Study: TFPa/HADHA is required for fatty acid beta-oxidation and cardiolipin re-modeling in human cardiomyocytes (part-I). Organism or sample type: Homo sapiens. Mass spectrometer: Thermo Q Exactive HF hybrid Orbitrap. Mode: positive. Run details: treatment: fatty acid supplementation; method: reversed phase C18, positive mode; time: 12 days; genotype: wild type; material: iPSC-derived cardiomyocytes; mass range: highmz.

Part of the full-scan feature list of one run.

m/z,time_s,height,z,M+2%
1684.166,362,9.9e4,-,-
1243.367,362,8.6e4,2,-
1606.678,363,3.7e5,1,-
1640.184,363,2.9e5,1,61
1617.674,363,2.7e5,2,-
1596.157,363,2.7e5,1,-
1546.114,363,2.7e5,1,-
1990.463,363,2.4e5,2,-
1995.475,363,2.4e5,-,-
1584.657,363,2.4e5,-,-
1981.945,363,2.2e5,1,-
1219.877,363,2.2e5,1,-
1975.458,363,2.1e5,-,-
1970.947,363,1.8e5,-,-
1208.393,363,1.8e5,-,-
1616.699,363,1.7e5,-,-
1283.857,363,1.6e5,1,47
1970.445,363,1.6e5,1,-
1220.381,363,1.5e5,-,-
1613.233,363,1.4e5,-,-
1662.170,363,1.3e5,1,-
1643.658,363,1.2e5,2,-
1953.940,363,1.1e5,-,-
1223.867,363,1.1e5,-,-
1646.145,363,9.7e4,-,-
1636.645,363,9.3e4,-,-
1232.375,363,7.1e4,-,-
1947.927,363,6.7e4,-,-
1221.403,363,5.8e4,1,-
1213.362,363,5.5e4,-,-
1686.149,363,5.2e4,-,-
1594.667,364,2.2e5,2,-
1605.148,364,1.6e5,-,-
1653.266,364,1.2e5,-,-
1249.359,364,5.9e4,2,-
1597.663,364,2.3e5,-,-
1615.651,364,1.4e5,-,-
1994.938,364,1.3e5,-,-
1974.429,364,1.2e5,-,-
1976.435,364,9.9e4,-,-
1986.939,364,9.7e4,2,-
1635.114,364,5.3e4,-,-
1239.854,364,4.7e4,-,-
1602.138,364,3.1e5,1,-
1523.116,364,1.9e5,-,-
1659.126,364,1.8e5,-,-
1610.655,364,1.5e5,-,-
1997.419,364,1.3e5,1,72
1620.136,364,1.2e5,-,-
1624.627,364,5.9e4,-,-
1681.116,364,5.2e4,-,-
1221.841,364,4.2e4,-,-
1624.119,365,6.6e4,1,-
1210.856,365,6.4e4,2,-
1305.842,365,5.8e4,1,-
1542.155,365,3.1e5,-,-
1636.134,365,3.0e5,1,-
1632.187,365,2.4e5,1,72
1550.142,365,2.4e5,1,-
1572.138,365,1.7e5,1,57
1612.225,365,1.7e5,-,-
1632.090,365,1.6e5,1,64
1973.412,365,9.9e4,-,-
1985.417,365,8.8e4,-,-
1965.920,365,8.6e4,-,-
1975.923,365,8.3e4,-,-
1588.631,365,8.0e4,1,60
1600.115,365,6.9e4,1,-
1570.628,365,5.7e4,2,-
1566.623,365,4.5e4,-,-
1578.619,365,4.5e4,1,-
1675.086,365,4.4e4,-,-
1627.083,365,4.2e4,-,-
1486.116,365,4.0e4,1,-
1652.080,365,3.9e4,1,-
1555.627,365,3.7e4,-,-
1427.106,366,1.6e5,1,46
1575.132,366,9.2e4,-,-
1960.410,366,7.8e4,1,93
1955.912,366,7.7e4,1,103
1977.409,366,7.6e4,-,-
1949.905,366,7.4e4,-,-
1209.732,366,6.9e4,1,-
1555.137,366,6.7e4,-,-
1937.898,366,6.4e4,-,-
1962.902,366,6.1e4,-,-
1951.918,366,5.9e4,1,-
1573.628,366,5.8e4,1,-
1564.632,366,5.0e4,-,-
1953.412,366,5.0e4,1,-
1943.899,366,4.7e4,-,-
1225.828,366,4.3e4,-,-
1647.628,366,4.3e4,-,-
1395.869,366,4.1e4,1,-
1546.628,366,3.5e4,-,-
1587.110,366,8.1e4,2,-
1948.406,366,6.0e4,-,-
1951.402,366,5.1e4,-,-
1930.904,366,4.8e4,1,-
1530.150,366,3.0e5,1,55
1510.176,366,1.5e5,-,-
1585.098,366,1.2e5,-,-
1921.890,366,5.7e4,-,-
1966.880,366,5.2e4,-,-
1989.413,366,5.1e4,-,-
1548.598,366,5.0e4,1,-
1608.081,366,4.8e4,-,-
1934.373,366,4.8e4,-,-
1935.404,366,4.8e4,1,95
1975.399,366,4.6e4,-,-
1585.609,366,4.6e4,-,-
1945.391,366,4.5e4,2,-
1942.388,366,4.3e4,1,-
1571.622,366,4.1e4,-,-
1565.613,366,3.7e4,-,-
1968.389,366,3.7e4,-,-
1558.591,366,3.5e4,-,-
1560.096,367,2.7e5,1,-
1534.078,367,2.5e5,1,55
1552.131,367,1.8e5,1,-
1556.062,367,1.7e5,1,44
1582.074,367,1.3e5,1,-
1536.186,367,8.6e4,1,-
1453.121,367,8.4e4,1,48
1933.886,367,6.2e4,-,-
1944.906,367,5.7e4,1,104
1960.888,367,5.1e4,-,-
1983.890,367,5.0e4,-,-
1924.900,367,4.9e4,1,-
1504.117,367,4.5e4,-,-
1920.384,367,4.5e4,1,100
1909.877,367,4.3e4,-,-
1938.876,367,4.0e4,1,-
1559.621,367,4.0e4,1,-
1537.611,367,3.9e4,-,-
1529.604,367,3.5e4,-,-
1576.055,367,3.9e4,-,-
1918.883,367,3.5e4,-,-
1578.143,368,1.0e5,1,-
1256.004,368,5.6e4,1,-
1902.890,368,3.8e4,-,-
1555.060,368,3.8e4,-,-
1612.260,368,3.7e4,-,-
1511.592,368,3.6e4,-,-
1604.069,368,3.6e4,-,-
1522.599,368,3.5e4,-,-
1931.875,368,3.5e4,-,-
1472.104,368,9.8e4,1,-
1448.106,368,7.6e4,1,61
1470.087,368,6.3e4,-,-
1494.088,368,6.0e4,1,-
1519.182,368,4.9e4,-,-
1509.064,368,4.8e4,-,-
1478.044,368,3.7e4,1,-
1584.611,369,4.2e4,-,-
1500.025,369,4.0e4,1,55
1964.869,369,3.7e4,-,-
1520.096,369,1.2e5,1,-
1402.159,369,1.2e5,1,42
1308.083,369,9.0e4,1,36
1378.151,369,7.7e4,1,-
1542.076,369,5.9e4,1,-
1471.090,369,5.2e4,-,-
1630.077,369,3.6e4,1,-
1587.140,369,9.3e4,-,-
1608.113,369,6.1e4,1,-
1259.079,369,4.1e4,-,-
1518.074,369,9.5e4,-,-
1510.074,370,2.9e5,1,-
1496.105,370,2.0e5,1,-
1376.140,370,2.0e5,1,-
1532.051,370,1.7e5,1,-
1417.807,370,1.6e5,1,48
1410.162,370,8.8e4,1,78
1257.072,370,8.6e4,1,-
1612.153,370,7.2e4,1,-
1386.161,370,4.8e4,-,-
1382.835,370,4.0e4,-,-
1375.821,371,3.3e5,1,39
1543.186,371,2.7e5,1,-
1556.168,371,2.6e5,-,-
1319.859,371,2.3e5,1,36
1354.897,371,1.4e5,1,45
1568.087,371,1.2e5,1,-
1582.180,371,1.1e5,1,60
1344.165,371,1.1e5,1,74
1576.205,371,9.5e4,1,-
1361.047,371,9.4e4,-,-
1516.602,371,8.6e4,1,-
1360.701,371,7.9e4,-,-
1598.176,371,7.5e4,1,-
1563.625,371,5.1e4,-,-
1391.791,371,4.9e4,1,58
1528.597,371,4.9e4,-,-
1598.065,371,4.6e4,-,-
1328.878,371,4.3e4,-,-
1359.602,371,3.9e4,2,-
1601.207,371,3.8e4,-,-
1568.198,371,2.9e5,1,71
1590.172,371,2.0e5,1,73
